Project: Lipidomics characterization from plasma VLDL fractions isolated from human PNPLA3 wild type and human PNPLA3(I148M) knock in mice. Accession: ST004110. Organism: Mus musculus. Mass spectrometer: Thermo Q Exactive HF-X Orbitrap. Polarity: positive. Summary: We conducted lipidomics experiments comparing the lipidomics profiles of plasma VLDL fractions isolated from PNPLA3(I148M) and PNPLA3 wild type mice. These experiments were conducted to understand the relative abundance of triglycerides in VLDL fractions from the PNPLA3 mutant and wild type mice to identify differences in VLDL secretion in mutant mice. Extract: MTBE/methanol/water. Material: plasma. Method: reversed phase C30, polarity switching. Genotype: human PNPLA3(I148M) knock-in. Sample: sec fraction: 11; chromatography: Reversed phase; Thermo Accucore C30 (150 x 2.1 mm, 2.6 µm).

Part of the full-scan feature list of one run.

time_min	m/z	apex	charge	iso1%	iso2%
11.62	280.0967	1.2e5	-	-	-
11.63	290.2338	1.5e5	-	-	-
11.63	222.1348	1.1e5	-	-	-
11.63	262.2378	1.1e5	-	-	-
11.65	223.0700	1.1e5	-	-	-
11.65	241.0697	1.1e5	-	-	-
11.65	340.3323	9.5e4	-	-	-
11.66	457.2773	1.7e5	-	-	-
11.66	343.2244	9.7e4	-	-	-
11.69	508.5822	1.3e5	-	-	-
11.69	277.2020	9.9e4	-	-	-
11.71	409.3718	9.6e4	-	-	-
11.74	610.5776	1.4e5	-	-	-
11.74	266.1386	1.1e5	-	-	-
11.75	207.0853	1.4e5	-	-	-
11.75	271.1765	9.9e4	-	-	-
11.83	228.1457	1.2e5	-	-	-
11.84	595.5235	9.6e4	-	-	-
11.86	295.2129	1.0e5	-	-	-
11.87	306.2719	2.3e5	-	-	-
11.87	265.1775	9.8e4	-	-	-
11.89	213.1710	1.4e5	-	-	-
11.89	429.3190	1.1e5	-	-	-
11.89	407.3352	1.1e5	-	-	-
11.90	226.1299	1.4e5	-	-	-
11.90	240.1808	1.4e5	-	-	-
11.90	245.1362	1.2e5	-	-	-
11.91	313.1168	1.2e5	-	-	-
11.91	478.4816	1.0e5	-	-	-
11.91	372.2802	9.6e4	-	-	-
11.91	319.2243	9.4e4	-	-	-
11.93	250.1660	1.2e5	-	-	-
11.94	231.1350	1.3e5	-	-	-
11.94	409.3717	1.1e5	-	-	-
11.94	256.1541	1.0e5	-	-	-
11.96	211.1805	1.8e5	-	-	-
11.96	331.2090	1.2e5	-	-	-
11.97	772.6941	1.1e5	-	-	-
11.97	204.1239	1.0e5	-	-	-
11.99	847.6040	1.6e5	-	-	-
12.00	339.2140	1.1e5	-	-	-
12.00	216.1594	1.1e5	-	-	-
12.02	758.6775	2.6e5	-	-	-
12.03	231.1592	1.5e5	-	-	-
12.03	307.0313	1.1e5	-	-	-
12.03	212.1758	1.1e5	-	-	-
12.05	508.5820	3.6e5	1	31	-
12.05	815.7157	1.5e5	-	-	-
12.05	251.2230	1.1e5	-	-	-
12.06	647.6463	1.5e5	-	-	-
12.06	364.3055	1.4e5	-	-	-
12.06	211.0927	1.3e5	-	-	-
12.06	421.3518	1.3e5	-	-	-
12.06	255.0750	1.1e5	-	-	-
12.06	549.4813	1.0e5	-	-	-
12.06	201.1234	9.9e4	-	-	-
12.06	225.1961	9.8e4	-	-	-
12.08	239.0802	1.3e5	-	-	-
12.08	281.1601	1.1e5	-	-	-
12.08	307.2490	1.1e5	-	-	-
12.08	333.2398	1.1e5	-	-	-
12.08	251.1253	9.9e4	-	-	-
12.09	496.3851	1.2e5	-	-	-
12.10	204.1595	1.3e5	-	-	-
12.10	337.1980	1.2e5	-	-	-
12.12	744.7016	3.3e5	-	-	-
12.12	215.0791	2.2e5	-	-	-
12.12	363.3104	1.7e5	-	-	-
12.12	222.1349	9.7e4	-	-	-
12.13	705.5908	3.7e5	-	-	-
12.13	455.3774	1.4e5	-	-	-
12.13	318.3003	1.1e5	-	-	-
12.13	207.1493	9.7e4	-	-	-
12.15	443.1830	2.0e5	-	-	-
12.15	787.7103	1.7e5	-	-	-
12.15	756.6810	1.5e5	-	-	-
12.15	238.1661	1.1e5	-	-	-
12.15	293.2087	1.1e5	-	-	-
12.15	339.3734	1.1e5	-	-	-
12.16	700.6362	2.8e5	-	-	-
12.16	224.1759	2.3e5	-	-	-
12.16	344.1761	1.9e5	-	-	-
12.16	547.3999	1.7e5	-	-	-
12.16	294.9389	1.4e5	-	-	-
12.16	248.1353	1.3e5	-	-	-
12.16	345.0473	1.1e5	-	-	-
12.16	335.2188	1.1e5	-	-	-
12.18	703.5772	2.7e5	-	-	-
12.18	800.7253	2.6e5	-	-	-
12.18	283.1875	1.6e5	-	-	-
12.18	210.1603	1.5e5	-	-	-
12.18	337.2345	1.5e5	-	-	-
12.18	227.2117	1.1e5	-	-	-
12.19	522.5080	3.2e5	-	-	-
12.19	550.5392	1.8e5	-	-	-
12.19	475.4626	1.7e5	-	-	-
12.19	266.1728	1.5e5	-	-	-
12.19	256.0868	1.4e5	-	-	-
12.19	280.1760	1.3e5	-	-	-
12.19	343.2243	1.1e5	-	-	-
12.21	360.3236	3.8e5	-	-	-
12.21	753.7195	3.7e5	1	62	-
12.21	281.1221	3.2e5	-	-	-
12.21	546.4885	2.8e5	-	-	-
12.21	757.6213	2.2e5	2	98	-
12.21	287.1465	2.0e5	-	-	-
12.21	663.6407	1.9e5	-	-	-
12.21	289.1620	1.8e5	-	-	-
12.21	282.1174	1.8e5	-	-	-
12.21	214.0499	1.7e5	-	-	-
12.21	226.0121	1.6e5	-	-	-
12.21	203.1504	1.6e5	-	-	-
12.21	313.1982	1.6e5	-	-	-
12.21	432.2377	1.6e5	-	-	-
12.21	293.1721	1.5e5	-	-	-
12.21	266.1475	1.5e5	-	-	-
12.21	232.1545	1.5e5	-	-	-
12.21	240.1082	1.5e5	-	-	-
12.21	294.2277	1.4e5	-	-	-
12.21	311.1442	1.3e5	-	-	-
12.22	353.1545	3.3e5	-	-	-
12.22	237.0958	3.1e5	-	-	-
12.22	556.5303	2.9e5	1	49	-
12.22	684.6123	2.9e5	-	-	-
12.22	388.8002	2.5e5	-	-	-
12.22	265.0907	2.5e5	-	-	-
12.22	350.2665	2.4e5	-	-	-
12.22	276.1067	2.4e5	-	-	-
12.22	423.3452	2.3e5	-	-	-
12.22	832.5857	2.3e5	-	-	-
12.22	268.1021	2.2e5	-	-	-
12.22	381.1494	2.0e5	-	-	-
12.22	381.2977	2.0e5	-	-	-
12.22	255.2179	1.9e5	-	-	-
12.22	260.1354	1.8e5	-	-	-
12.22	201.1598	1.7e5	-	-	-
12.22	269.1608	1.6e5	-	-	-
12.22	356.9093	1.5e5	-	-	-
12.22	551.2409	1.5e5	-	-	-
12.22	308.2432	1.4e5	-	-	-
12.22	220.9345	1.4e5	-	-	-
12.22	381.3404	1.4e5	-	-	-
12.22	297.1670	1.3e5	-	-	-
12.22	239.1043	1.3e5	-	-	-
12.22	549.4811	1.1e5	-	-	-
12.22	351.2141	9.8e4	-	-	-
12.24	393.4218	3.1e5	-	-	-
12.24	223.0700	2.6e5	-	-	-
12.24	750.7229	2.4e5	-	-	-
12.24	224.9610	2.3e5	-	-	-
12.24	341.1933	2.2e5	-	-	-
12.24	231.0937	2.1e5	-	-	-
12.24	998.2891	2.0e5	-	-	-
12.24	241.0697	1.8e5	-	-	-
12.24	252.1448	1.8e5	-	-	-
12.24	375.3891	1.8e5	-	-	-
12.24	327.1777	1.7e5	-	-	-
12.24	221.1760	1.7e5	-	-	-
12.24	237.1344	1.6e5	-	-	-
12.24	736.6348	1.6e5	-	-	-
12.24	281.1722	1.3e5	-	-	-
12.24	476.3069	1.2e5	-	-	-
12.25	283.0801	3.7e5	-	-	-
12.25	279.1063	3.1e5	-	-	-
12.25	720.6361	2.0e5	-	-	-
12.25	240.1452	1.9e5	-	-	-
12.25	297.2034	1.7e5	-	-	-
12.25	296.2073	1.4e5	-	-	-
12.25	822.6001	1.4e5	-	-	-
12.25	546.2855	1.3e5	-	-	-
12.25	265.1271	1.3e5	-	-	-
12.25	293.2700	1.3e5	-	-	-
12.26	549.5364	3.9e5	-	-	-
12.26	339.1388	3.0e5	-	-	-
12.26	999.8698	1.7e5	-	-	-
12.26	313.1167	1.5e5	-	-	-
12.26	323.1827	1.5e5	-	-	-
12.26	1000.2883	1.4e5	-	-	-
12.26	207.0854	1.4e5	-	-	-
12.26	267.1930	1.3e5	-	-	-
12.26	235.1916	1.1e5	-	-	-
12.28	798.7200	2.6e5	1	60	60
12.28	369.3502	2.2e5	-	-	-
12.28	319.2843	2.0e5	-	-	-
12.28	517.2566	1.9e5	-	-	-
12.28	749.7244	1.8e5	-	-	-
12.28	295.2242	1.8e5	-	-	-
12.28	535.5024	1.7e5	-	-	-
12.28	325.1982	1.7e5	-	-	-
12.28	244.1405	1.7e5	-	-	-
12.28	269.1972	1.6e5	-	-	-
12.28	255.0750	1.6e5	-	-	-
12.28	337.1982	1.3e5	-	-	-
12.28	421.3521	1.2e5	-	-	-
12.28	279.1577	1.2e5	-	-	-
12.29	769.6918	3.9e5	-	-	-
12.29	771.6948	3.4e5	-	-	-
12.29	860.7654	3.3e5	-	-	-
12.29	725.6885	2.8e5	-	-	-
12.29	224.9580	2.5e5	-	-	-
12.29	567.4920	2.0e5	-	-	-
12.29	431.2174	1.4e5	-	-	-
12.29	283.2129	1.4e5	-	-	-
12.29	258.1560	1.3e5	-	-	-
12.29	346.3332	1.3e5	-	-	-
12.29	353.2298	1.3e5	-	-	-
12.29	409.2547	1.3e5	-	-	-
12.31	595.5231	1.6e5	-	-	-
12.31	674.6201	1.1e5	-	-	-
12.31	270.1559	1.1e5	-	-	-
12.32	786.5251	2.9e5	-	-	-
12.32	814.7149	2.8e5	-	-	-
12.32	755.6775	2.7e5	-	-	-
12.32	761.6870	1.8e5	-	-	-
12.32	839.7926	1.8e5	-	-	-
12.32	785.6883	1.6e5	-	-	-
12.32	751.6330	1.6e5	-	-	-
12.32	333.2398	1.4e5	-	-	-
12.32	725.7248	1.3e5	-	-	-
12.34	761.6743	1.4e5	-	-	-
12.34	875.7567	1.4e5	-	-	-
12.34	209.1649	1.3e5	-	-	-
12.35	706.5941	2.1e5	-	-	-
12.35	786.6848	1.7e5	-	-	-
12.35	731.6648	1.7e5	-	-	-
12.35	364.3055	1.3e5	-	-	-
12.35	549.4821	1.2e5	-	-	-
12.37	740.6020	1.7e5	-	-	-
12.37	723.7083	1.6e5	-	-	-
12.37	327.2018	9.7e4	-	-	-
12.38	280.0967	1.5e5	-	-	-
12.38	256.0869	1.4e5	-	-	-
12.38	331.0314	1.2e5	-	-	-
12.38	302.3054	1.2e5	-	-	-
12.40	226.0121	1.6e5	-	-	-
12.40	231.1351	1.3e5	-	-	-
12.40	275.2775	1.2e5	-	-	-
12.40	285.2982	1.0e5	-	-	-
12.40	246.1207	9.7e4	-	-	-
12.41	739.5970	3.4e5	-	-	-
12.41	245.1362	1.1e5	-	-	-
12.43	287.1467	1.3e5	-	-	-
12.43	323.2190	1.2e5	-	-	-
12.43	287.1828	1.1e5	-	-	-
12.43	219.0860	1.1e5	-	-	-
12.45	329.1934	1.7e5	-	-	-
12.45	295.2129	1.2e5	-	-	-
12.45	339.3735	1.1e5	-	-	-
12.48	239.0802	1.1e5	-	-	-
12.50	229.1547	2.1e5	-	-	-
12.50	405.1256	1.5e5	-	-	-
12.50	331.0315	1.3e5	-	-	-
12.50	218.1082	1.0e5	-	-	-
12.51	351.3299	1.9e5	-	-	-
12.51	232.1546	1.6e5	-	-	-
12.51	295.2492	1.1e5	-	-	-
12.51	341.2300	1.0e5	-	-	-
12.53	211.0927	1.2e5	-	-	-
12.53	211.1441	1.2e5	-	-	-
12.53	335.2191	9.9e4	-	-	-
12.54	293.2087	1.1e5	-	-	-
12.57	258.1562	1.2e5	-	-	-
12.59	425.2874	1.7e5	-	-	-
12.59	356.9094	1.2e5	-	-	-
12.59	328.2846	1.1e5	-	-	-
12.60	223.0701	1.1e5	-	-	-
12.62	345.0471	1.2e5	-	-	-
12.62	208.1333	1.1e5	-	-	-
12.63	369.2978	1.6e5	-	-	-
12.63	601.4721	1.6e5	-	-	-
12.63	629.5031	1.2e5	-	-	-
12.65	808.5862	1.8e5	1	74	-
12.65	207.0855	1.6e5	-	-	-
12.65	226.0993	1.3e5	-	-	-
12.65	487.3611	1.1e5	-	-	-
12.65	546.2858	1.1e5	-	-	-
12.65	256.1542	1.0e5	-	-	-
12.66	350.2983	1.8e5	-	-	-
12.66	414.2699	1.0e5	-	-	-
12.66	266.1386	1.0e5	-	-	-
12.68	356.2853	1.2e5	-	-	-
12.68	216.1595	1.0e5	-	-	-
12.69	249.1463	1.1e5	-	-	-
12.71	304.2493	2.2e5	-	-	-
12.71	331.2091	1.3e5	-	-	-
12.71	340.3323	1.0e5	-	-	-
12.72	651.5673	2.6e5	-	-	-
12.72	475.4629	1.2e5	-	-	-
12.72	222.1713	9.9e4	-	-	-
12.72	242.1611	9.6e4	-	-	-
12.73	248.1353	1.5e5	-	-	-
12.73	235.1916	1.0e5	-	-	-
12.73	265.1773	1.0e5	-	-	-
12.75	218.1082	1.0e5	-	-	-
12.75	689.5247	1.0e5	-	-	-
12.76	245.1721	1.5e5	-	-	-
12.76	366.1395	1.4e5	-	-	-
12.76	665.6016	1.3e5	-	-	-
12.76	338.2176	1.2e5	-	-	-
12.76	230.1753	1.0e5	-	-	-
12.76	591.5652	9.5e4	-	-	-
12.78	270.1560	1.2e5	-	-	-
12.78	365.1926	1.1e5	-	-	-
12.79	249.1708	1.7e5	-	-	-
12.79	321.2644	9.9e4	-	-	-
12.79	747.5664	9.7e4	-	-	-
12.81	224.1501	1.4e5	-	-	-
12.81	294.9389	1.4e5	-	-	-
12.81	309.1672	1.2e5	-	-	-
12.81	333.1527	1.1e5	-	-	-
12.81	378.3210	1.1e5	-	-	-
12.81	775.6955	1.1e5	-	-	-
12.82	214.1299	2.0e5	-	-	-
12.82	216.1457	1.4e5	-	-	-
12.82	381.3406	1.2e5	-	-	-
12.82	328.2846	1.0e5	-	-	-
12.84	452.3581	1.4e5	-	-	-
12.84	226.0122	1.1e5	-	-	-
12.84	239.0802	1.0e5	-	-	-
12.85	225.1961	1.1e5	-	-	-
12.85	293.2088	1.1e5	-	-	-
12.87	466.4047	2.2e5	-	-	-
12.87	385.2925	1.7e5	-	-	-
12.87	228.1457	1.3e5	-	-	-
12.87	353.9361	1.3e5	-	-	-
12.87	240.1900	1.2e5	-	-	-
12.88	699.6404	2.4e5	-	-	-
12.88	212.1587	1.9e5	-	-	-
12.88	765.5394	1.4e5	-	-	-
12.88	233.1537	1.3e5	-	-	-
12.88	224.9585	1.1e5	-	-	-
12.88	478.4816	1.1e5	-	-	-
12.88	277.2020	9.6e4	-	-	-
12.90	730.6824	1.4e5	-	-	-
12.90	283.1876	1.3e5	-	-	-
12.90	421.3520	1.3e5	-	-	-
12.91	727.4657	3.6e5	-	-	-
12.91	784.5854	2.6e5	-	-	-
12.93	802.4986	3.4e5	-	-	-
12.93	819.5536	2.2e5	-	-	-
12.93	607.3912	1.1e5	-	-	-
12.93	475.4627	9.6e4	-	-	-
12.94	701.4105	2.5e5	1	56	-
12.95	267.1569	1.6e5	-	-	-
12.95	339.2140	1.4e5	-	-	-
12.95	214.0500	1.1e5	-	-	-
12.95	345.0474	1.0e5	-	-	-
12.97	687.4429	3.3e5	-	-	-
12.97	834.5745	2.2e5	-	-	-
12.97	288.9219	2.1e5	-	-	-
12.97	793.5451	2.0e5	-	-	-
12.97	645.4984	1.3e5	-	-	-
12.97	506.5130	1.2e5	-	-	-
12.97	220.9346	1.1e5	-	-	-
12.98	776.5473	2.9e5	-	-	-
12.98	709.5174	2.2e5	-	-	-
12.98	722.5292	2.1e5	-	-	-
12.98	222.1349	1.3e5	-	-	-
13.00	666.4637	2.1e5	-	-	-
13.00	211.0927	1.3e5	-	-	-
13.01	353.2297	1.5e5	-	-	-
13.01	241.0697	1.2e5	-	-	-
13.01	240.1706	1.1e5	-	-	-
13.03	231.1202	1.7e5	-	-	-
13.03	542.4268	1.5e5	-	-	-
13.03	653.5692	1.3e5	-	-	-
13.04	833.5706	3.3e5	-	-	-
13.04	227.1870	2.1e5	-	-	-
13.04	777.5521	1.9e5	-	-	-
13.04	226.0992	1.5e5	-	-	-
13.04	305.0291	1.4e5	-	-	-
13.04	255.1450	1.2e5	-	-	-
13.06	309.1305	1.5e5	-	-	-
13.06	496.3850	1.3e5	-	-	-
13.06	291.2537	1.2e5	-	-	-
13.06	710.6153	1.1e5	-	-	-
13.06	255.0749	1.0e5	-	-	-
13.06	551.2413	9.8e4	-	-	-
13.06	307.2488	9.8e4	-	-	-
13.07	721.5079	2.7e5	-	-	-
13.07	733.5068	2.7e5	-	-	-
13.07	838.5953	2.3e5	-	-	-
13.07	257.1722	1.7e5	-	-	-
13.07	248.1242	1.4e5	-	-	-
13.07	335.2190	1.0e5	-	-	-
13.09	814.7167	2.2e5	-	-	-
13.09	415.2115	2.0e5	-	-	-
13.09	265.0035	1.7e5	-	-	-
13.09	408.3323	1.6e5	-	-	-
13.09	778.5552	1.6e5	-	-	-
13.09	429.3187	1.4e5	-	-	-
13.10	256.0869	1.5e5	-	-	-
13.10	567.4925	1.4e5	-	-	-
13.10	293.2698	1.4e5	-	-	-
13.12	725.6888	3.3e5	-	-	-
13.12	786.6846	3.2e5	-	-	-
13.12	753.9848	3.1e5	-	-	-
13.12	770.6906	2.7e5	-	-	-
13.12	416.7971	1.8e5	-	-	-
13.13	875.7576	2.8e5	-	-	-
